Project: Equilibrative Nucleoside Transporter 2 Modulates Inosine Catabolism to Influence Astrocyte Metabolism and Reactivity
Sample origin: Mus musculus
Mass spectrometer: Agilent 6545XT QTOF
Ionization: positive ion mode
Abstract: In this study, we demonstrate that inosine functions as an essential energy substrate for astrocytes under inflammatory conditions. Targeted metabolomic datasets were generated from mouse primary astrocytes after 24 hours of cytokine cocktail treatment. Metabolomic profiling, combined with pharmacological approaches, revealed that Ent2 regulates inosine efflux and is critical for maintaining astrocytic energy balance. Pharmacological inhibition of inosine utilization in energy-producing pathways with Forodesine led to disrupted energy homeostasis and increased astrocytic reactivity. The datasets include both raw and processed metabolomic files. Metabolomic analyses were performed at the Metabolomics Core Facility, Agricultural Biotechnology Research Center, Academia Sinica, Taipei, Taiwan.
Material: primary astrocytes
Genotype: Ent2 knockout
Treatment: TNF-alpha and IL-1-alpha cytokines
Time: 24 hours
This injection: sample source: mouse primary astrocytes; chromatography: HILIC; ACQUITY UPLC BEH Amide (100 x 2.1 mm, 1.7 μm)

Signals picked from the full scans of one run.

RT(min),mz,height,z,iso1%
5.25,527.068,7.2e2,-,-
5.25,490.224,5.6e2,-,-
5.26,446.134,5.7e2,-,-
5.26,253.970,4.7e2,-,-
5.26,304.161,3.9e2,-,-
5.27,234.024,1.5e3,-,-
5.27,672.068,1.1e3,-,-
5.27,184.073,8.1e2,-,-
5.27,665.099,6.8e2,-,-
5.27,694.050,6.3e2,-,-
5.27,227.125,6.1e2,-,-
5.27,314.056,5.1e2,-,-
5.27,348.070,4.6e2,-,-
5.27,182.081,4.2e2,-,-
5.27,425.362,3.3e2,-,-
5.27,174.896,3.2e2,-,-
5.27,656.095,1.3e3,-,-
5.27,194.032,1.1e3,-,-
5.27,87.055,5.8e2,-,-
5.27,98.000,5.8e2,-,-
5.27,154.059,5.1e2,-,-
5.27,115.075,3.8e2,-,-
5.27,148.060,3.6e2,-,-
5.28,564.081,1.3e3,-,-
5.28,269.944,3.5e2,-,-
5.28,483.015,3.5e2,-,-
5.28,183.102,2.9e2,-,-
5.29,548.107,8.6e2,-,-
5.29,264.089,7.2e2,-,-
5.29,402.097,3.7e2,-,-
5.30,180.904,3.8e2,-,-
5.31,196.877,6.0e2,-,-
5.32,176.875,1.0e3,-,-
5.32,172.181,5.8e2,-,-
5.32,156.077,2.7e2,-,-
5.32,167.107,5.4e2,-,-
5.33,447.066,1.2e3,-,-
5.33,346.040,8.8e2,-,-
5.33,362.014,6.0e2,-,-
5.33,77.038,4.4e2,-,-
5.33,277.139,2.7e2,-,-
5.33,195.138,2.3e2,-,-
5.34,324.059,1.5e3,-,-
5.34,143.154,4.6e2,-,-
5.34,128.070,3.3e2,-,-
5.35,349.053,1.4e3,-,-
5.35,405.008,1.4e3,-,-
5.35,97.028,1.2e3,-,-
5.35,424.964,8.4e2,-,-
5.35,446.946,5.5e2,-,-
5.35,282.099,5.2e2,-,-
5.35,430.972,5.1e2,-,-
5.35,107.086,4.6e2,-,-
5.36,408.991,1.2e3,-,-
5.36,256.075,5.6e2,-,-
5.36,199.143,4.4e2,-,-
5.36,605.016,4.1e2,-,-
5.36,468.927,3.6e2,-,-
5.36,108.080,3.3e2,-,-
5.37,130.142,9.8e2,-,-
5.37,155.070,3.3e2,-,-
5.37,147.169,6.3e2,-,-
5.37,144.927,6.2e2,-,-
5.37,393.017,4.7e2,-,-
5.37,125.071,4.1e2,-,-
5.37,111.044,3.1e2,-,-
5.38,116.071,8.5e2,-,-
5.38,139.051,4.3e2,-,-
5.38,95.060,3.3e2,-,-
5.39,85.065,2.9e2,-,-
5.40,156.042,9.1e2,-,-
5.40,201.102,7.8e2,-,-
5.40,184.073,6.2e2,-,-
5.40,425.362,2.8e2,-,-
5.41,174.896,8.2e2,-,-
5.41,294.854,5.8e2,-,-
5.42,142.948,4.9e2,-,-
5.42,278.880,4.6e2,-,-
5.43,158.922,8.1e2,-,-
5.44,454.815,5.4e2,-,-
5.44,400.899,5.1e2,-,-
5.44,302.923,4.6e2,-,-
5.44,438.845,3.2e2,-,-
5.45,416.859,7.3e2,-,-
5.45,280.963,6.7e2,-,-
5.46,116.011,3.9e2,-,-
5.47,356.075,5.2e2,-,-
5.48,465.991,1.1e3,-,-
5.48,450.017,8.9e2,-,-
5.48,348.070,4.9e2,-,-
5.50,250.987,3.4e2,-,-
5.52,129.101,3.4e2,-,-
5.52,165.054,3.2e2,-,-
5.52,324.058,6.1e2,-,-
5.53,91.054,5.4e2,-,-
5.55,223.977,1.0e3,-,-
5.55,99.044,5.2e2,-,-
5.55,576.072,4.4e2,-,-
5.56,305.027,1.3e3,-,-
5.56,283.045,1.2e3,-,-
5.56,149.024,8.8e2,-,-
5.56,321.000,6.6e2,-,-
5.56,424.063,4.5e2,-,-
5.56,425.362,3.3e2,-,-
5.56,446.044,2.9e2,-,-
5.57,258.110,1.5e3,-,-
5.57,120.966,5.5e2,-,-
5.57,185.990,5.2e2,-,-
5.57,299.941,3.3e2,-,-
5.58,84.045,1.0e3,-,-
5.58,81.070,7.3e2,-,-
5.58,342.982,3.3e2,-,-
5.58,277.102,3.1e2,-,-
5.59,201.963,1.1e3,-,-
5.59,217.938,6.6e2,-,-
5.60,109.101,4.8e2,-,-
5.60,113.060,4.7e2,-,-
5.60,122.097,3.8e2,-,-
5.61,399.346,5.9e2,-,-
5.61,155.069,4.0e2,-,-
5.62,211.039,5.7e2,-,-
5.62,111.080,5.6e2,-,-
5.62,322.070,4.3e2,-,-
5.62,125.071,4.1e2,-,-
5.62,362.062,4.0e2,-,-
5.62,121.064,3.3e2,-,-
5.62,95.086,6.6e2,-,-
5.62,109.064,4.7e2,-,-
5.62,378.037,4.2e2,-,-
5.62,152.070,4.0e2,-,-
5.62,153.091,3.5e2,-,-
5.63,139.075,4.8e2,-,-
5.63,124.077,4.6e2,-,-
5.63,158.922,4.3e2,-,-
5.64,346.126,6.6e2,-,-
5.64,130.050,5.2e2,-,-
5.64,142.947,5.0e2,-,-
5.64,138.066,4.9e2,-,-
5.64,182.081,4.4e2,-,-
5.64,123.055,4.1e2,-,-
5.64,123.117,3.6e2,-,-
5.65,109.075,4.3e2,-,-
5.66,251.982,5.0e2,-,-
5.66,294.854,5.0e2,-,-
5.66,129.102,4.3e2,-,-
5.66,79.054,3.9e2,-,-
5.66,139.050,3.8e2,-,-
5.66,201.102,6.8e2,-,-
5.66,278.880,6.1e2,-,-
5.66,77.038,4.3e2,-,-
5.66,137.097,3.6e2,-,-
5.66,649.229,3.2e2,-,-
5.67,291.129,1.0e3,-,-
5.67,121.101,5.0e2,-,-
5.67,86.060,4.8e2,-,-
5.67,196.877,4.2e2,-,-
5.67,180.904,3.8e2,-,-
5.67,104.071,3.6e2,-,-
5.67,414.811,3.5e2,-,-
5.68,115.076,4.9e2,-,-
5.68,128.070,3.8e2,-,-
5.68,122.081,3.8e2,-,-
5.69,132.076,3.9e2,-,-
5.69,748.296,3.7e2,-,-
5.69,153.138,2.8e2,-,-
5.70,750.147,1.1e3,-,-
5.70,766.121,9.9e2,-,-
5.70,364.588,5.0e2,-,-
5.70,78.984,4.9e2,-,-
5.71,96.080,5.7e2,-,-
5.73,341.987,8.6e2,-,-
5.74,304.096,1.1e3,-,-
5.74,405.094,1.1e3,-,-
5.74,366.053,7.9e2,-,-
5.74,244.039,7.7e2,-,-
5.76,451.141,1.2e3,-,-
5.76,56.049,7.8e2,-,-
5.76,224.027,7.5e2,-,-
5.76,469.151,7.1e2,-,-
5.76,342.017,6.2e2,-,-
5.76,357.961,4.6e2,-,-
5.76,162.955,4.4e2,-,-
5.76,127.004,1.2e3,-,-
5.76,326.013,6.7e2,-,-
5.77,223.032,6.8e2,-,-
5.78,290.145,4.5e2,-,-
5.79,382.073,3.3e2,-,-
5.80,158.951,5.7e2,-,-
5.80,100.076,3.4e2,-,-
5.80,427.376,3.2e2,-,-
5.81,771.628,4.8e2,-,-
5.81,408.071,3.4e2,-,-
5.81,85.084,4.3e2,-,-
5.81,139.051,4.1e2,-,-
5.82,115.123,6.7e2,-,-
5.82,116.071,5.8e2,-,-
5.82,112.112,4.1e2,-,-
5.82,180.904,3.8e2,-,-
5.82,142.947,3.8e2,-,-
5.82,146.165,3.6e2,-,-
